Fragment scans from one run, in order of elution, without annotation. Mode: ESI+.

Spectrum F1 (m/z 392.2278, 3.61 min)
strong (>30%): 357.299 374.363 375.223
medium (5-30%): 97.040 99.087 109.109 111.079 113.099 115.085 123.155 125.149 127.025 141.177 149.038 157.038 167.171 169.137 171.132 262.182 279.258 280.267 304.237 315.167 329.243 332.222 334.333 341.258 346.145 348.268 373.421
weak (<5%): 151.182 154.990 165.063 227.176 325.244 364.283

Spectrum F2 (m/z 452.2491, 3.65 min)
strong (>30%): 331.131 332.135 378.095 388.198 396.106 434.157
medium (5-30%): 97.065 99.044 113.060 123.080 136.144 140.158 165.033 168.166 210.150 275.074 301.992 322.029 339.039 340.042 363.228 370.179 377.095 395.102 410.825
weak (<5%): 128.931 181.874 314.975 338.198

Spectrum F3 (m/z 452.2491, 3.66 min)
strong (>30%): 113.028 388.248 395.151 396.141 433.280 434.270
medium (5-30%): 97.121 101.086 109.082 115.084 123.061 139.131 157.162 322.273 331.143 337.318 364.238 387.277 392.338 415.667 416.444 417.252 418.367 435.286 443.815
weak (<5%): 131.092 137.163 193.118 223.274 265.233 306.331 332.146 363.301 394.268 405.415 420.232

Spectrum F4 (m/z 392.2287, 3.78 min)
strong (>30%): 374.273 375.212
medium (5-30%): 95.056 99.062 101.092 111.120 113.102 115.039 123.053 125.131 127.141 149.062 155.181 157.121 171.164 227.064 262.221 280.193 329.311 332.223 333.211 334.226 341.261 356.175 357.184 373.361
weak (<5%): 141.163 166.983 169.016 221.165 243.201 261.294 279.178 304.185 315.262 384.279

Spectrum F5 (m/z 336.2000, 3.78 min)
strong (>30%): 95.085 97.065 115.076 123.081 138.092 165.919 165.977 204.141 231.087 248.088 318.210 327.380
medium (5-30%): 278.930 278.945

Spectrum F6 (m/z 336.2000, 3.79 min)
strong (>30%): 318.240 319.156
medium (5-30%): 97.120 101.095 111.101 113.109 115.115 123.166 124.080 139.155 155.008 164.174 173.072 195.188 215.042 258.227 273.244 276.140 278.141 285.290 290.262 300.237 301.219 317.286
weak (<5%): 109.105 137.139 159.067 162.147 179.131 189.153 206.176 218.258 248.172 264.066 294.307 308.220

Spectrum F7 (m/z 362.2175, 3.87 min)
strong (>30%): 345.159 362.213
medium (5-30%): 95.128 97.102 99.098 101.020 111.122 113.042 115.129 123.084 141.161 157.030 181.161 215.097 232.163 281.182 302.177 312.767 327.254 343.362 344.301
weak (<5%): 118.158 131.026 137.117 139.029 151.162 153.146 169.105 191.220 285.278 287.085 299.208 304.345 317.225 320.212 334.368

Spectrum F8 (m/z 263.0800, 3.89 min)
strong (>30%): 132.141 245.166
medium (5-30%): 151.105 203.116 205.097 217.166 221.233 227.256 235.132 246.193
weak (<5%): 109.133 113.114 121.145 125.130 153.160 161.184 163.156 165.191 167.205 179.170 187.172 189.161 207.101 219.176 244.262

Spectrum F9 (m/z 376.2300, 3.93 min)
strong (>30%): 99.074 157.042 341.206 358.424 359.207
medium (5-30%): 97.097 101.088 111.152 113.014 115.067 123.151 141.016 169.202 299.234 316.238 320.314 321.068
weak (<5%): 125.162 127.142 137.118 153.136 155.098 171.165 181.071 183.089 215.196 246.130 293.277 301.172 302.187 313.245 317.247 325.234 331.150 347.164 357.267

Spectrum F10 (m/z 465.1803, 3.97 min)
strong (>30%): 387.223 409.151 433.166
weak (<5%): 331.194 377.155 433.767 447.299

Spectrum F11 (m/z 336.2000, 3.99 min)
strong (>30%): 97.065 111.081 123.081 137.097 164.106 204.138 318.173 318.212
medium (5-30%): 107.882 111.065

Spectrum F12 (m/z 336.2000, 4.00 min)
strong (>30%): 318.237 319.206
medium (5-30%): 97.121 99.136 101.136 113.130 115.057 131.126 141.105 222.133 248.278 251.304 276.325 277.265 278.166 285.256 290.287 294.251 300.363 301.222
weak (<5%): 111.078 121.135 138.113 139.133 157.187 166.052 189.116 204.182 206.215 231.275 249.314 266.275 274.141 279.240 293.312 317.264

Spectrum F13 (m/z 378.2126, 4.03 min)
strong (>30%): 99.067 113.145 115.115 123.151 157.124 343.252 360.268 361.110
medium (5-30%): 95.125 111.096 114.061 127.113 141.159 142.131 147.133 151.144 153.056 169.105 171.094 191.221 195.242 215.178 231.187 248.124 277.022 280.063 287.203 290.357 302.156 303.136 315.259 318.146 319.291 321.292 322.065 359.365

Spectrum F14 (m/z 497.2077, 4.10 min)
strong (>30%): 401.269 419.239 465.209 479.229
medium (5-30%): 197.046 447.208
weak (<5%): 301.176 409.149 440.236 441.191

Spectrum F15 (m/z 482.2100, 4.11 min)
strong (>30%): 123.042 237.109 267.120 464.165 482.203
medium (5-30%): 97.065 118.092 153.854 195.100 223.094 238.115 309.137 309.163 338.749 350.397 367.173

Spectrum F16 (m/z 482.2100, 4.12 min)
strong (>30%): 465.245
medium (5-30%): 352.236 421.276 422.206 423.082 424.192 447.318 463.276 464.339
weak (<5%): 123.120 139.060 209.071 221.167 237.202 267.229 281.314 293.183 295.246 307.292 323.274 336.190 349.214 351.287 361.190 367.338 381.261 393.346 394.218 395.228 408.465 419.289 436.405 446.290 473.241 474.021

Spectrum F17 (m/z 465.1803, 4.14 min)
strong (>30%): 387.180 409.119 433.159
weak (<5%): 331.132 377.207

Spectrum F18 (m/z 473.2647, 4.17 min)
strong (>30%): 123.042 230.249 409.176 473.261
medium (5-30%): 97.064 97.944 99.044 119.085 123.082 129.008 134.020 137.058 181.084 195.100 195.823 197.079 211.094 214.216 223.093 244.227 255.120 267.120 289.951 326.860 437.056 442.148

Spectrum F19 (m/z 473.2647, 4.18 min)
strong (>30%): 455.291 456.242 473.267
medium (5-30%): 255.097 283.151 341.220 343.243 385.274 409.289 413.264 415.318 417.315 427.464 437.179 438.365 441.341 454.482
weak (<5%): 123.136 181.164 209.155 253.231 267.099 269.298 271.093 281.073 297.182 325.196 327.139 369.287 375.142 384.361 395.212 396.351 397.343 429.257 443.137

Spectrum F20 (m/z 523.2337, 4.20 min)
strong (>30%): 465.176 505.386
medium (5-30%): 137.074 279.179 293.173 295.172 309.275 335.215 339.326 393.356 435.268 463.251 504.660
weak (<5%): 207.100 235.240 239.118 249.152 253.044 263.324 265.167 277.338 321.144 325.280 333.278 337.282 351.229 363.443 407.375 409.297 423.294 437.413 449.261 461.298 462.564 488.347 506.165

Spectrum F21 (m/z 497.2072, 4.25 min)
strong (>30%): 401.255 419.289 465.207 479.242
medium (5-30%): 197.079 418.668 447.203
weak (<5%): 301.164 441.158

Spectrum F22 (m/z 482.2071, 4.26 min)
strong (>30%): 465.243
medium (5-30%): 464.468
weak (<5%): 351.276 421.253 422.220 423.170 447.312 463.314 473.902

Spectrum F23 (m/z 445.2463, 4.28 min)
strong (>30%): 427.274 428.204 429.100 436.779
medium (5-30%): 169.006 195.190 197.165 213.094 224.993 237.157 253.208 255.090 271.279 291.233 297.207 311.308 313.245 315.166 325.230 329.205 333.048 345.292 347.072 357.271 367.199 369.301 371.199 385.356 387.271 399.271 400.209 401.255 409.312 410.329 417.324 426.446

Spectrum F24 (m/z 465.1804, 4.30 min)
strong (>30%): 387.169 409.084 433.128
weak (<5%): 331.159 377.071 433.787

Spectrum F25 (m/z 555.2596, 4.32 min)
strong (>30%): 497.243
medium (5-30%): 425.259 465.388 495.156 537.357 546.824
weak (<5%): 195.146 295.195 309.121 311.126 323.257 325.065 367.286 423.335 466.376 467.290 538.344

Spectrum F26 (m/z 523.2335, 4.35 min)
strong (>30%): 465.180
medium (5-30%): 466.118 505.374
weak (<5%): 129.062 193.095 265.244 295.350 309.288 337.259 409.335 425.284 463.348 492.594 504.701 515.036

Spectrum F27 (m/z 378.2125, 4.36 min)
strong (>30%): 99.078 115.053 248.213 322.054 360.226 361.267
medium (5-30%): 95.064 101.105 111.128 113.017 117.010 123.137 139.147 141.116 147.050 148.037 157.095 175.086 226.121 231.105 242.026 311.344 318.123 319.127 320.992 343.284 348.109 359.296
weak (<5%): 107.126 142.158 173.077 174.083 228.192 301.120 320.102 334.324

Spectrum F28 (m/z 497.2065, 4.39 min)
strong (>30%): 401.243 419.221 465.220
medium (5-30%): 197.085 447.178 479.231
weak (<5%): 301.121 409.132 419.956 440.125 441.162

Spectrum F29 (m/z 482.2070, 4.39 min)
strong (>30%): 465.248

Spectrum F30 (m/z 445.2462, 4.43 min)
strong (>30%): 427.324 428.214 429.139 436.722
medium (5-30%): 196.872 253.172 255.135 259.133 272.289 311.289 313.254 326.765 353.298 357.296 363.210 384.463 385.183 387.333 399.391 401.202 403.215 409.331 410.305 417.243 426.281 437.493
weak (<5%): 123.127 229.211 239.250 241.056 297.234 317.341 365.202 368.256 370.359 414.156

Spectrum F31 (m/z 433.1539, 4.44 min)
strong (>30%): 377.087
medium (5-30%): 321.039
weak (<5%): 147.035 347.066 415.263

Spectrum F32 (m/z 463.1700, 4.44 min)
strong (>30%): 407.103
medium (5-30%): 275.009 351.040 463.165

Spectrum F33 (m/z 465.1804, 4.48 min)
strong (>30%): 387.208 433.184
medium (5-30%): 409.136
weak (<5%): 331.164 377.128

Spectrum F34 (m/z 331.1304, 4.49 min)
strong (>30%): 175.019 231.074 275.091
medium (5-30%): 83.097 181.009 227.040 313.280
weak (<5%): 101.045 301.196

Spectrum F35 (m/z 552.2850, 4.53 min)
strong (>30%): 465.213
medium (5-30%): 534.388
weak (<5%): 157.118 308.175 422.295 492.288 516.171 535.380 543.362

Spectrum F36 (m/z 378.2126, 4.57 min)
strong (>30%): 360.275 361.233 378.214
medium (5-30%): 85.073 97.088 99.071 101.129 111.119 113.057 115.091 123.132 137.070 141.109 157.078 248.134 318.255 321.007 322.001 342.133 343.317 347.958 359.346
weak (<5%): 100.116 109.087 139.095 155.127 159.156 171.089 172.924 197.156 234.296 287.180 290.337 314.275 320.325 332.299

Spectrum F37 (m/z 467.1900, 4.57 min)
strong (>30%): 333.136 389.200 435.160 467.185
medium (5-30%): 331.133 332.133 371.189 378.096 379.098 387.193 411.124 433.159 434.157
weak (<5%): 115.942 165.901 215.004 279.859 319.986 377.089

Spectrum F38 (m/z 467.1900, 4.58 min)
strong (>30%): 388.218 389.205 434.205 435.161
medium (5-30%): 387.260 409.145 410.172 411.154 433.272
weak (<5%): 332.187 333.183 378.120 435.873 449.290

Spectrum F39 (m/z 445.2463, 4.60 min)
strong (>30%): 427.270 428.263 436.747
medium (5-30%): 135.167 185.169 195.115 199.093 213.252 225.105 238.170 240.970 248.245 251.258 256.279 257.214 275.254 277.121 280.231 283.139 295.324 313.222 317.193 332.302 347.423 359.302 368.193 385.092 387.305 391.475 394.410 399.196 401.348 409.470 410.325 429.219 430.037

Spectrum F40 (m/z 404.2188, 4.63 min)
strong (>30%): 387.206
medium (5-30%): 99.125 157.037 330.318 369.124 385.381 386.308
weak (<5%): 95.083 101.110 111.086 115.070 123.081 125.150 139.145 155.157 169.133 185.102 203.140 257.150 274.334 327.226 329.303 341.143 344.182 351.331 353.246 387.993

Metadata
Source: Homo sapiens
Instrument: LTQ Velos ETD
Preparation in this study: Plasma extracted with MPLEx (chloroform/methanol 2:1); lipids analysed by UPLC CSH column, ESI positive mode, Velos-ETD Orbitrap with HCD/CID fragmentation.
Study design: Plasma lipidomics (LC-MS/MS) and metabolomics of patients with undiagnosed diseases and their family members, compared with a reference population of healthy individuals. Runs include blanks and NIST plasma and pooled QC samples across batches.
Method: LC-MS/MS lipidomics, positive mode
Material: blood plasma
Dataset: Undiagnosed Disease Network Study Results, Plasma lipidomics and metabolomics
